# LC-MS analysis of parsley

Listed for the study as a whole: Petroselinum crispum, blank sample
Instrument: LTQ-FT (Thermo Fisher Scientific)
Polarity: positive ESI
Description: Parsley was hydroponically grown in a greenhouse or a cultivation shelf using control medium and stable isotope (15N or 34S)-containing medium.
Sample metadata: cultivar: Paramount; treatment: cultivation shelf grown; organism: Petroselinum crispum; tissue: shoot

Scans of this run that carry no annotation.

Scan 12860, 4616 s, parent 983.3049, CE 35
{"msms": [[965.5249, 1.00], [947.3986, 0.27], [938.7480, 0.16], [905.8220, 0.24], [878.1426, 0.22], [845.7172, 0.29], [823.2748, 0.25], [819.5122, 0.23], [801.2294, 0.20], [775.6660, 0.19], [750.1068, 0.14], [742.1017, 0.15], [691.4503, 0.14], [683.3354, 0.14], [664.5038, 0.13], [659.6300, 0.37], [655.3439, 0.23], [589.3087, 0.22], [532.4963, 0.13], [519.2178, 0.25], [511.6516, 0.17], [423.3294, 0.22]]}

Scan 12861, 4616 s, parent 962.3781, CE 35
{"msms": [[951.4016, 0.30], [946.0206, 0.15], [944.6340, 0.36], [943.8330, 1.00], [917.3934, 0.43], [908.1378, 0.16], [879.5856, 0.95], [874.6638, 0.18], [861.5550, 0.25], [834.9764, 0.26], [818.4978, 0.15], [799.3556, 0.29], [798.5915, 0.18], [781.5479, 0.34], [767.3748, 0.39], [758.1893, 0.20], [753.6472, 0.15], [649.1246, 0.15], [551.4572, 0.15], [523.3169, 0.23], [509.5483, 0.14], [489.4092, 0.33]]}

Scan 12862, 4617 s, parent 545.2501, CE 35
{"msms": [[529.3767, 0.26], [528.3835, 0.80], [527.3859, 1.00], [508.9058, 0.34], [499.4404, 0.15], [477.3461, 0.19], [474.2676, 0.15], [471.2538, 0.33], [437.3272, 0.14], [421.3096, 0.20], [419.3087, 0.26], [416.1620, 0.13], [414.8502, 0.14], [401.7048, 0.17], [381.3293, 0.18], [380.2042, 0.23], [364.9543, 0.22], [363.2461, 0.15], [351.0284, 0.14], [347.1605, 0.26], [319.2944, 0.16], [307.2929, 0.17]]}

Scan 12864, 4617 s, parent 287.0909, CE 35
{"msms": [[203.0018, 1.00], [202.1467, 0.05], [201.0399, 0.03]]}

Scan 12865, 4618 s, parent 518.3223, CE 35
{"msms": [[500.4056, 1.00], [354.3120, 0.07], [184.1298, 0.30]]}

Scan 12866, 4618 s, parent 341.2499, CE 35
{"msms": [[323.2549, 1.00], [305.2456, 0.02], [247.2025, 0.05], [217.0772, 0.02], [160.9775, 0.02], [149.0709, 0.02], [135.0123, 0.03], [121.0825, 0.03], [109.0825, 0.02]]}

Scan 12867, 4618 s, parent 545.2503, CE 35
{"msms": [[529.4660, 0.37], [528.3851, 0.66], [527.4495, 1.00], [518.1974, 0.10], [516.2601, 0.15], [503.2283, 0.13], [502.5645, 0.16], [472.3230, 0.27], [470.9537, 0.16], [461.2186, 0.11], [460.3774, 0.20], [457.3466, 0.10], [437.5167, 0.19], [411.4295, 0.10], [403.3391, 0.21], [399.7857, 0.12], [392.3863, 0.11], [381.1337, 0.15], [365.4138, 0.11], [354.3428, 0.14], [345.1769, 0.45], [223.1920, 0.12]]}

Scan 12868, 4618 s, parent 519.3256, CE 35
{"msms": [[501.4292, 1.00], [500.3943, 0.79], [421.4540, 0.09], [353.8937, 0.03], [271.1489, 0.06], [185.0649, 0.05], [184.1075, 0.44]]}

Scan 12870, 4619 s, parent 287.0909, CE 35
{"msms": [[202.9914, 1.00], [202.1483, 0.06], [201.0223, 0.03]]}

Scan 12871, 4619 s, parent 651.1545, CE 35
{"msms": [[633.4248, 0.04], [565.0314, 0.04], [519.2169, 0.55], [475.3879, 0.02], [433.1126, 0.06], [403.1933, 0.03], [271.0949, 1.00]]}

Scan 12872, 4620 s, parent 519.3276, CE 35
{"msms": [[501.4849, 1.00], [500.3735, 0.71], [421.4402, 0.14], [355.3319, 0.02], [354.4291, 0.06], [271.1534, 0.03], [185.0493, 0.06], [184.0391, 0.55]]}

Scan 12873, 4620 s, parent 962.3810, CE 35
{"msms": [[946.4288, 1.00], [944.8223, 0.31], [944.1249, 0.93], [943.2205, 0.98], [931.4545, 0.24], [930.8503, 0.23], [926.6667, 0.35], [917.7543, 0.49], [909.2343, 0.24], [908.5678, 0.67], [885.7449, 0.38], [832.1274, 0.81], [828.4528, 0.30], [799.7692, 0.59], [798.4177, 0.28], [781.5355, 0.38], [743.1850, 0.35], [715.6639, 0.29], [567.6461, 0.29], [540.2420, 0.25], [395.4719, 0.36], [297.1209, 0.25]]}

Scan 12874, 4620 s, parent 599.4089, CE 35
{"msms": [[582.3952, 0.09], [581.3578, 0.71], [571.5296, 0.06], [563.4147, 0.30], [561.2620, 0.14], [555.3788, 0.08], [539.3679, 0.05], [525.6753, 0.06], [507.4163, 1.00], [493.4407, 0.07], [441.5175, 0.09], [401.3538, 0.06], [355.3586, 0.05], [341.2227, 0.06], [311.2015, 0.05], [285.1574, 0.05], [281.3152, 0.05], [273.1232, 0.06], [233.1638, 0.05], [221.1608, 0.10], [209.1873, 0.06], [207.1741, 0.06]]}

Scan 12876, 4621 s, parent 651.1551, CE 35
{"msms": [[633.3354, 0.04], [632.4819, 0.04], [565.3283, 0.05], [519.1394, 0.70], [475.2233, 0.06], [433.2628, 0.06], [271.1848, 1.00]]}

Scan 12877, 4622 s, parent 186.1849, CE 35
{"msms": [[144.1413, 0.05], [116.0334, 1.00], [88.0898, 0.11], [74.0028, 0.02], [70.9831, 0.05]]}

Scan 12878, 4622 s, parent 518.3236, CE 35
{"msms": [[503.2842, 0.03], [502.4018, 0.91], [501.4232, 1.00], [500.7901, 0.06], [422.3400, 0.07], [391.0452, 0.02], [355.7853, 0.03], [335.3610, 0.30], [219.1052, 0.02], [186.0760, 0.03], [185.1078, 0.12], [184.0123, 0.36]]}

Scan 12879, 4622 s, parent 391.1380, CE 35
{"msms": [[382.1841, 0.17], [373.2813, 1.00], [372.4244, 0.30], [361.1364, 0.07], [358.9806, 0.08], [355.3237, 0.14], [345.2700, 0.09], [341.2740, 0.59], [331.1013, 0.11], [321.9853, 0.07], [303.1518, 0.10], [291.0474, 0.07], [278.9655, 0.39], [277.0999, 0.09], [261.1408, 0.11], [250.2194, 0.07], [205.2396, 0.13], [183.0797, 0.29], [167.0841, 0.10], [165.0384, 0.27], [163.0078, 0.14], [148.9962, 0.69]]}

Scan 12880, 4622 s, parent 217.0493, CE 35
{"msms": [[202.0653, 1.00], [199.0112, 0.04], [189.0524, 0.11], [172.9937, 0.14], [161.0682, 0.05]]}

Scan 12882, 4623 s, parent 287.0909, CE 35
{"msms": [[204.0095, 0.15], [202.9799, 1.00], [201.1075, 0.03]]}

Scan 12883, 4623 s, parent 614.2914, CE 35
{"msms": [[596.2584, 0.38], [595.3258, 1.00], [581.5546, 0.22], [578.4757, 0.29], [576.0975, 0.22], [573.9216, 0.19], [569.3885, 0.35], [567.5591, 0.26], [564.4305, 0.18], [554.4953, 0.17], [547.1022, 0.16], [471.2412, 0.31], [449.8168, 0.22], [439.3752, 0.18], [433.0089, 0.18], [429.8426, 0.16], [416.2675, 0.19], [360.7811, 0.16], [341.1193, 0.22], [307.2271, 0.29], [304.9932, 0.17], [303.1979, 0.15]]}

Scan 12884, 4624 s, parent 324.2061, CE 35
{"msms": [[268.2084, 1.00], [212.0540, 0.03]]}

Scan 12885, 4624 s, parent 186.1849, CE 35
{"msms": [[186.1852, 0.04], [144.1105, 0.05], [116.0341, 1.00], [88.1056, 0.12], [73.9684, 0.03], [71.0261, 0.05]]}

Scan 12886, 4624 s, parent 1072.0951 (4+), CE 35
{"msms": [[1817.2411, 0.12], [1687.7448, 0.19], [1476.9391, 0.10], [1259.1515, 0.29], [1234.7034, 1.00], [1054.0869, 0.28], [1043.7802, 0.22], [985.6232, 0.24], [947.7201, 0.14], [937.6337, 0.13], [933.4728, 0.14], [910.0763, 0.45], [909.1810, 0.09], [900.2792, 0.29], [877.7761, 0.11], [870.8638, 0.22], [762.9210, 0.60], [748.6682, 0.20], [529.7552, 0.15], [475.3326, 0.13], [409.4703, 0.31], [396.1865, 0.32]]}

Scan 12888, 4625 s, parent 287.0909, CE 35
{"msms": [[204.0227, 0.19], [202.9906, 1.00], [201.0632, 0.02]]}

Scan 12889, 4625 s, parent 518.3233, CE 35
{"msms": [[502.4113, 0.52], [501.4147, 1.00], [422.4363, 0.05], [421.4244, 0.03], [335.3600, 0.20], [186.0291, 0.02], [185.0422, 0.08], [184.0362, 0.32]]}

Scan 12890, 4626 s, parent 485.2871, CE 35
{"msms": [[475.8991, 0.14], [468.2772, 0.19], [467.1639, 1.00], [449.3295, 0.21], [441.4389, 0.09], [440.1476, 0.38], [439.2668, 0.23], [421.0537, 0.26], [409.3195, 0.10], [393.2713, 0.12], [379.8418, 0.10], [368.4220, 0.10], [353.3521, 0.09], [351.3265, 0.10], [316.8799, 0.17], [315.3059, 0.19], [305.1298, 0.09], [287.0269, 0.12], [258.2412, 0.10], [248.1267, 0.11], [240.1309, 0.13], [195.1975, 0.10]]}

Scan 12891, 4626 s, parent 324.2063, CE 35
{"msms": [[268.1220, 1.00], [212.0703, 0.04]]}

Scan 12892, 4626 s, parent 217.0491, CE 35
{"msms": [[201.9899, 1.00], [199.0906, 0.03], [189.0966, 0.12], [173.0913, 0.13], [161.0740, 0.03]]}

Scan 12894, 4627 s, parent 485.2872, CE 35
{"msms": [[476.3856, 0.16], [469.8231, 0.16], [467.3265, 1.00], [466.4472, 0.29], [455.4112, 0.09], [443.8524, 0.21], [441.5254, 0.07], [440.3987, 0.10], [433.8933, 0.13], [417.9368, 0.23], [413.3524, 0.14], [400.0826, 0.08], [397.2480, 0.17], [385.2686, 0.15], [383.3361, 0.07], [353.1804, 0.10], [349.1336, 0.12], [329.1903, 0.07], [319.2650, 0.10], [261.1938, 0.08], [227.1932, 0.09], [192.9598, 0.06]]}

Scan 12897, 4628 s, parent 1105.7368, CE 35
{"msms": [[1087.9642, 0.19], [1087.3541, 0.84], [1061.2870, 0.18], [1048.4414, 0.99], [1047.4894, 0.22], [1037.1311, 0.27], [1018.4968, 0.18], [943.5785, 0.63], [942.7003, 0.28], [910.2048, 0.88], [890.5668, 0.27], [882.8779, 0.51], [762.8242, 0.79], [755.0192, 1.00], [721.5625, 0.49], [531.0841, 0.25]]}

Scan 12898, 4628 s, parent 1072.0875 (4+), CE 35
{"msms": [[1816.3346, 0.19], [1733.0558, 0.24], [1636.1195, 0.21], [1557.8656, 0.28], [1364.6534, 1.00], [1292.5596, 0.45], [1237.2389, 0.19], [1235.4326, 0.51], [1234.8223, 0.26], [1225.9053, 0.24], [1171.8914, 0.23], [1151.3871, 0.21], [1049.0685, 0.54], [910.7996, 0.39], [908.7595, 0.25], [906.4305, 0.20], [867.9211, 0.24], [792.3232, 0.30], [711.5330, 0.19], [702.6016, 0.19], [686.3248, 0.23], [637.2051, 0.19]]}

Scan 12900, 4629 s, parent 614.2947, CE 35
{"msms": [[597.5550, 0.21], [596.5935, 0.88], [595.5635, 1.00], [577.5195, 0.25], [570.2370, 0.21], [568.3376, 0.32], [567.3068, 0.19], [563.6947, 0.28], [538.4467, 0.22], [528.6178, 0.30], [512.3393, 0.19], [511.6036, 0.17], [441.2963, 0.27], [437.4109, 0.23], [425.4521, 0.56], [411.1829, 0.15], [360.4013, 0.17], [353.0954, 0.25], [343.1537, 0.18], [325.2877, 0.19], [307.1006, 0.26], [215.0919, 0.20]]}

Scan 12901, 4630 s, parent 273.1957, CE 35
{"msms": [[256.1402, 0.36], [255.0720, 0.04], [191.1959, 0.03], [161.0756, 0.68], [143.9810, 1.00]]}

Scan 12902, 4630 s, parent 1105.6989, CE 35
{"msms": [[1087.8158, 1.00], [1069.6630, 0.60], [958.6973, 0.18], [867.0226, 0.35], [825.0103, 0.92], [809.2059, 0.20], [775.6414, 0.28], [769.6612, 0.18], [735.0364, 0.16], [678.9927, 0.31], [598.5261, 0.32], [427.1585, 0.32]]}

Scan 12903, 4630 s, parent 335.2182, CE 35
{"msms": [[318.9466, 0.04], [317.3322, 0.41], [307.2010, 0.05], [299.0843, 0.04], [294.3688, 0.04], [291.1336, 0.05], [289.1933, 0.14], [279.1653, 0.04], [277.2488, 0.11], [261.2044, 0.07], [259.0352, 0.05], [258.1301, 0.04], [243.1609, 0.06], [233.0291, 0.16], [225.1139, 1.00], [223.2180, 0.15], [209.2002, 0.04], [194.9577, 0.11], [191.0941, 0.03], [173.0934, 0.05], [147.0936, 0.04], [121.0048, 0.04]]}

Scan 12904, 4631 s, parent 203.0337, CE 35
{"msms": [[185.0911, 0.07], [174.9814, 0.36], [161.0906, 0.05], [158.9909, 1.00], [147.0347, 0.45], [133.1165, 0.04], [131.0491, 0.18], [118.9550, 0.02], [104.9655, 0.02]]}

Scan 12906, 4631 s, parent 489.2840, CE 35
{"msms": [[471.3397, 0.49], [470.3974, 0.03], [325.2565, 1.00], [307.3346, 0.05], [289.1604, 0.07], [269.1849, 0.06], [251.1738, 0.22], [235.2673, 0.02], [233.2130, 0.10], [221.0377, 0.13], [215.1779, 0.20], [187.1974, 0.02], [147.0394, 0.16]]}

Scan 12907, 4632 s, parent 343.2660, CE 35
{"msms": [[325.2740, 1.00], [324.1554, 0.10], [307.2759, 0.04]]}

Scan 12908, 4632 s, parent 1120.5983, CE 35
{"msms": [[1103.2595, 0.17], [1102.5522, 0.32], [1101.2502, 0.33], [1074.6697, 0.42], [1053.9736, 1.00], [1004.2583, 0.26], [999.2106, 0.27], [990.2155, 0.72], [939.7609, 0.21], [912.3210, 0.39], [890.2643, 0.40], [878.2866, 0.36], [850.8278, 0.33], [810.3763, 0.43], [807.0789, 0.38], [793.5681, 0.32], [755.0964, 0.23], [725.1641, 0.21], [714.3539, 0.33], [701.7059, 0.63], [549.4514, 0.39], [524.5307, 0.31]]}

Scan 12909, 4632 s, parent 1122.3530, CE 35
{"msms": [[1103.0708, 0.14], [1089.6166, 0.04], [1077.8845, 0.08], [991.2344, 0.24], [990.1261, 1.00], [891.0681, 0.05], [889.9015, 0.16], [878.1741, 0.28], [814.5964, 0.05], [793.5128, 0.05], [790.2399, 0.11], [778.1049, 0.24], [766.2039, 0.11], [758.0422, 0.04], [751.4349, 0.04], [678.4974, 0.09], [667.2184, 0.07], [666.5019, 0.09], [658.1072, 0.06], [555.2540, 0.06], [534.9705, 0.05], [441.9524, 0.04]]}

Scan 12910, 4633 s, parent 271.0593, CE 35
{"msms": [[256.0619, 0.10], [253.2493, 1.00], [243.0197, 0.26], [235.1442, 0.07], [229.0354, 0.26], [227.1441, 0.07], [225.0608, 0.14], [215.0318, 0.16], [213.2251, 0.09], [211.0444, 0.08], [203.0143, 0.12], [193.1326, 0.07], [187.1250, 0.09], [172.8813, 0.06], [168.9105, 0.11], [159.1397, 0.20], [152.9506, 0.45], [145.0538, 0.06], [144.1529, 0.07], [143.0079, 0.06], [121.0620, 0.06], [97.0157, 0.06]]}

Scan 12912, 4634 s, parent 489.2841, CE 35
{"msms": [[471.3830, 0.44], [470.7569, 0.05], [453.2723, 0.02], [325.3345, 1.00], [307.1873, 0.06], [289.2892, 0.09], [269.0967, 0.04], [251.2323, 0.24], [235.1076, 0.02], [233.0985, 0.14], [221.1213, 0.10], [215.2442, 0.14], [187.0407, 0.02], [165.0540, 0.02], [151.0399, 0.02], [146.9492, 0.14]]}

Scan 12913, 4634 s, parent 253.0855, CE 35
{"msms": [[239.1581, 0.03], [238.0205, 0.15], [235.2020, 0.32], [225.1114, 0.22], [217.1514, 0.07], [211.1935, 0.11], [210.1032, 0.04], [197.1855, 0.06], [193.0954, 0.06], [181.9334, 0.02], [176.9611, 0.21], [174.9839, 0.18], [169.1634, 0.03], [167.1776, 0.03], [164.9972, 0.05], [152.0532, 0.08], [151.0031, 1.00], [129.0141, 0.11], [123.1134, 0.02], [121.1238, 0.03], [105.1346, 0.02], [99.0147, 0.03]]}

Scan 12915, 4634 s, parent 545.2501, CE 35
{"msms": [[536.1068, 0.10], [535.2932, 0.19], [527.3244, 1.00], [526.4405, 0.56], [513.5092, 0.14], [501.5980, 0.13], [500.3198, 0.30], [499.1852, 0.11], [498.4617, 0.08], [489.8634, 0.08], [486.2219, 0.10], [483.5181, 0.09], [453.3134, 0.10], [421.3742, 0.20], [417.1082, 0.12], [413.3066, 0.21], [411.3450, 0.09], [381.1348, 0.15], [379.6506, 0.09], [373.4374, 0.14], [307.3430, 0.12], [273.2694, 0.13]]}

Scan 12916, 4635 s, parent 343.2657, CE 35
{"msms": [[325.2739, 1.00], [307.3397, 0.04]]}

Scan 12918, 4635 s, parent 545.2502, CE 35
{"msms": [[527.4359, 1.00], [526.6325, 0.53], [518.4014, 0.29], [515.3365, 0.17], [513.2425, 0.24], [509.3658, 0.24], [503.3317, 0.14], [501.4266, 0.17], [500.5506, 0.21], [498.1810, 0.25], [494.5018, 0.21], [491.3181, 0.13], [489.3891, 0.18], [482.7577, 0.12], [471.2373, 0.33], [418.8716, 0.14], [410.6594, 0.47], [398.2147, 0.16], [383.3098, 0.17], [347.3307, 0.14], [311.0295, 0.14], [273.2418, 0.46]]}

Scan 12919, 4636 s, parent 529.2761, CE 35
{"msms": [[511.0695, 0.03], [455.2989, 0.02], [365.3175, 1.00]]}

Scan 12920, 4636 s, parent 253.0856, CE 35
{"msms": [[238.0868, 0.20], [235.2325, 0.30], [225.1511, 0.17], [224.2367, 0.04], [217.1837, 0.07], [211.1347, 0.04], [210.1210, 0.07], [197.1369, 0.06], [193.0770, 0.05], [191.0986, 0.04], [183.0535, 0.04], [179.0117, 0.10], [177.0577, 0.20], [174.7842, 0.18], [169.0991, 0.05], [167.0055, 0.05], [152.0946, 0.06], [150.9997, 1.00], [141.0644, 0.05], [132.9910, 0.05], [128.9721, 0.14], [98.8683, 0.07]]}

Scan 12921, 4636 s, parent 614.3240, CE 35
{"msms": [[604.8409, 0.10], [596.4727, 0.49], [595.5599, 1.00], [581.3876, 0.12], [577.4644, 0.14], [576.4583, 0.13], [568.2673, 0.24], [567.0167, 0.34], [540.4216, 0.14], [539.7068, 0.21], [532.6242, 0.14], [528.1538, 0.13], [511.2781, 0.21], [501.1865, 0.12], [441.4876, 0.10], [433.3776, 0.29], [342.2875, 0.14], [341.1104, 0.17], [335.3630, 0.11], [328.0278, 0.10], [307.0220, 0.22], [216.0893, 0.11]]}

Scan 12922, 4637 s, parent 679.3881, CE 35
{"msms": [[666.8572, 0.28], [661.4949, 1.00], [660.6279, 0.88], [635.6565, 0.16], [557.1887, 0.17], [548.5339, 0.16], [544.5400, 0.18], [534.3940, 0.37], [529.4294, 0.19], [507.2089, 0.20], [504.9031, 0.16], [483.1719, 0.31], [466.2952, 0.24], [453.8868, 0.21], [451.3640, 0.18], [443.8694, 0.36], [431.4553, 0.17], [386.3508, 0.35], [385.2263, 0.28], [367.3666, 0.35], [349.2044, 0.26], [294.1354, 0.16]]}

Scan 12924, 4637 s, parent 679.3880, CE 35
{"msms": [[662.8748, 0.24], [661.4208, 1.00], [660.2892, 0.61], [656.2295, 0.20], [647.5444, 0.27], [637.2940, 0.21], [630.4799, 0.26], [626.8820, 0.24], [598.3589, 0.17], [587.4743, 0.25], [545.2134, 0.32], [535.3558, 0.38], [534.4286, 0.97], [491.1687, 0.50], [478.0520, 0.16], [465.5161, 0.41], [386.3228, 0.25], [385.2830, 0.28], [367.1140, 0.71], [365.4003, 0.16], [349.1264, 0.27], [345.2578, 0.27]]}

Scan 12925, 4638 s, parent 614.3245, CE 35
{"msms": [[604.7812, 0.21], [598.3376, 0.15], [596.4462, 0.67], [595.3543, 1.00], [592.9360, 0.21], [580.9584, 0.15], [569.3975, 0.23], [568.6280, 0.14], [553.6403, 0.26], [531.4808, 0.19], [521.2608, 0.19], [512.3501, 0.23], [508.3511, 0.17], [479.3445, 0.15], [476.1896, 0.14], [424.9745, 0.18], [419.1121, 0.19], [391.9865, 0.17], [381.2012, 0.16], [366.0211, 0.15], [354.2219, 0.19], [307.0703, 0.15]]}

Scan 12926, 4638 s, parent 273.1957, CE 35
{"msms": [[257.1703, 0.65], [256.1387, 0.15], [162.0067, 0.68], [160.9931, 0.56], [145.0164, 1.00], [144.0283, 0.95]]}

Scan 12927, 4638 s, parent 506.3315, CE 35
{"msms": [[497.5280, 0.46], [489.4931, 0.13], [488.4857, 1.00], [487.5061, 0.20], [474.2865, 0.17], [471.3415, 0.64], [470.0772, 0.23], [462.2746, 0.10], [460.3693, 0.25], [446.3166, 0.09], [442.2641, 0.07], [432.1654, 0.19], [425.8839, 0.09], [389.3738, 0.07], [377.7082, 0.08], [363.1046, 0.09], [327.1563, 0.49], [322.3029, 0.13], [287.7092, 0.11], [282.2511, 0.10], [241.0833, 0.08], [203.9927, 0.09]]}

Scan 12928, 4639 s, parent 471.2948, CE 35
{"msms": [[453.4022, 0.48], [435.3697, 0.33], [430.2196, 0.19], [417.3944, 0.34], [379.3064, 0.06], [363.2980, 0.05], [343.3302, 0.11], [325.2017, 0.10], [319.3476, 0.06], [309.2612, 1.00], [307.3010, 0.10], [301.3177, 0.06], [297.2357, 0.05], [251.2407, 0.06], [241.1293, 0.05], [235.1972, 0.17], [233.2683, 0.07], [219.0496, 0.05], [217.9911, 0.12], [217.1835, 0.20], [183.0047, 0.05], [161.0659, 0.05]]}

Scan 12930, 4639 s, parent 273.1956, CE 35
{"msms": [[257.1644, 0.67], [256.1921, 0.07], [162.0949, 0.76], [160.9872, 0.53], [145.0248, 1.00], [144.0752, 0.89]]}

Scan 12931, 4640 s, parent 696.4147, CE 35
{"msms": [[678.5909, 0.44], [677.5890, 1.00], [665.4743, 0.12], [664.4185, 0.12], [653.1983, 0.14], [646.3950, 0.23], [642.5292, 0.14], [640.0466, 0.24], [621.2957, 0.14], [608.6315, 0.10], [600.6044, 0.10], [564.9498, 0.13], [517.3723, 0.13], [514.5898, 0.21], [472.5059, 0.14], [468.4190, 0.09], [444.2554, 0.13], [424.3853, 0.14], [355.1278, 0.19], [351.1738, 0.10], [323.1634, 0.08], [266.0998, 0.08]]}

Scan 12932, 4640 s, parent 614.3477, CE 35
{"msms": [[605.4763, 0.32], [604.5441, 0.41], [599.2054, 0.34], [597.3516, 0.13], [596.4725, 0.58], [595.6008, 1.00], [590.7021, 0.21], [581.4192, 0.42], [578.4669, 0.16], [573.0711, 0.23], [569.2032, 0.14], [567.0350, 0.17], [560.0034, 0.22], [555.4922, 0.14], [540.2203, 0.22], [536.2352, 0.18], [504.4350, 0.21], [484.3760, 0.16], [471.4525, 0.13], [408.3815, 0.13], [359.3204, 0.17], [341.3306, 0.51]]}

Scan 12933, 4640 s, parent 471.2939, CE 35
{"msms": [[453.3064, 0.42], [435.2900, 0.24], [430.2745, 0.05], [417.3283, 0.29], [393.4193, 0.06], [361.4088, 0.10], [351.3125, 0.08], [343.1754, 0.13], [337.3291, 0.05], [325.2798, 0.10], [315.3744, 0.06], [309.2454, 1.00], [307.3125, 0.10], [305.2030, 0.06], [277.2086, 0.08], [253.2177, 0.05], [235.2112, 0.17], [217.8931, 0.06], [217.1676, 0.22], [215.1942, 0.05], [201.1032, 0.05], [147.0427, 0.06]]}

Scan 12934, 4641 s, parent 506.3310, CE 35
{"msms": [[496.6004, 0.14], [492.8655, 0.11], [489.3635, 0.17], [488.4287, 0.70], [487.4538, 0.17], [481.8972, 0.10], [471.8858, 0.08], [471.2599, 1.00], [469.7835, 0.09], [461.7072, 0.11], [459.6811, 0.08], [458.2886, 0.08], [448.3682, 0.16], [435.1322, 0.08], [412.7773, 0.09], [393.2771, 0.16], [387.2017, 0.11], [370.2340, 0.25], [359.3305, 0.24], [327.2456, 0.43], [288.2671, 0.08], [204.2343, 0.08]]}
